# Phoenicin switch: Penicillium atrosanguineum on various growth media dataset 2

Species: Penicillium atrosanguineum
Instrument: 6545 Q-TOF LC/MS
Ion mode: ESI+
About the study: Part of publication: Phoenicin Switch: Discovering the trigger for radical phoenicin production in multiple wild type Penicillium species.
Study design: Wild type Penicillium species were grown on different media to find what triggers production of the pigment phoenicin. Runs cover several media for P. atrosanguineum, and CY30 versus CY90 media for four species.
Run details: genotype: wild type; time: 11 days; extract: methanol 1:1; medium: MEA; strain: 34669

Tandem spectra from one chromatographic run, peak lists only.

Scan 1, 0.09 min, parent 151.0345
56.998   50;
66.018   365;
68.981   433;
90.003   66;
98.974   48;
110.007   1000;
111.010   42;
119.048   23

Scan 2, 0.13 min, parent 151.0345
45.033   42;
52.939   28;
66.018   470;
67.024   40;
68.982   460;
82.997   34;
96.959   54;
110.008   1000;
135.010   32

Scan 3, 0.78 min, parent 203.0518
85.026   142;
146.967   34;
161.979   75;
183.008   15;
183.052   110;
203.051   1000

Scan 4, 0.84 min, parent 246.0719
71.049   580;
85.011   429;
112.970   416;
135.040   406;
140.070   287;
152.106   745;
172.083   164;
187.923   198;
205.045   176;
246.073   1000

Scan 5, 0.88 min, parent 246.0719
85.027   57;
91.052   134;
159.020   40;
182.216   23;
218.089   57;
246.072   1000

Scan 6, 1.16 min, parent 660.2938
127.084   99;
317.865   36;
444.220   214;
472.215   609;
473.219   54;
484.123   37;
537.696   66;
538.328   103;
545.287   35;
660.295   1000

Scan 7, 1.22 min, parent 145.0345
55.052   42;
62.983   49;
69.033   115;
77.022   48;
81.033   38;
82.997   90;
85.028   114;
96.960   84;
97.028   68;
104.008   1000

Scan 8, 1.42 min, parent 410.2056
69.070   24;
98.975   30;
138.065   100;
166.097   392;
186.220   183;
187.223   189;
303.157   51;
373.662   24;
392.143   18;
410.205   1000

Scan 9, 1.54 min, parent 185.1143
56.964   362;
61.016   292;
74.096   112;
84.959   1000;
97.062   255;
98.001   28;
99.968   284;
142.960   118;
143.996   272;
185.114   935

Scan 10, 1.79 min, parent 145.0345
55.935   78;
62.929   82;
62.981   1000;
69.033   127;
72.936   64;
84.958   41;
85.028   54;
96.961   84;
103.955   50;
104.009   721

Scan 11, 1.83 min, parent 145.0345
43.017   67;
55.018   24;
60.986   58;
62.929   139;
62.981   1000;
69.034   40;
84.957   34;
85.028   90;
104.008   286

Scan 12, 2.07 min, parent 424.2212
138.061   21;
166.097   277;
167.105   9;
303.158   156;
409.201   15;
424.222   1000

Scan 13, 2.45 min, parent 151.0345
41.038   30;
51.939   25;
66.018   290;
68.982   1000;
92.981   28;
110.009   136;
122.951   41;
124.990   46

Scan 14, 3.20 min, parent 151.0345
66.018   510;
68.982   391;
80.000   39;
82.014   53;
108.962   44;
109.965   104;
110.008   1000

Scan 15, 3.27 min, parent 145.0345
55.933   31;
61.002   22;
62.929   104;
62.981   1000;
91.984   29;
103.953   30;
104.008   312;
131.908   31
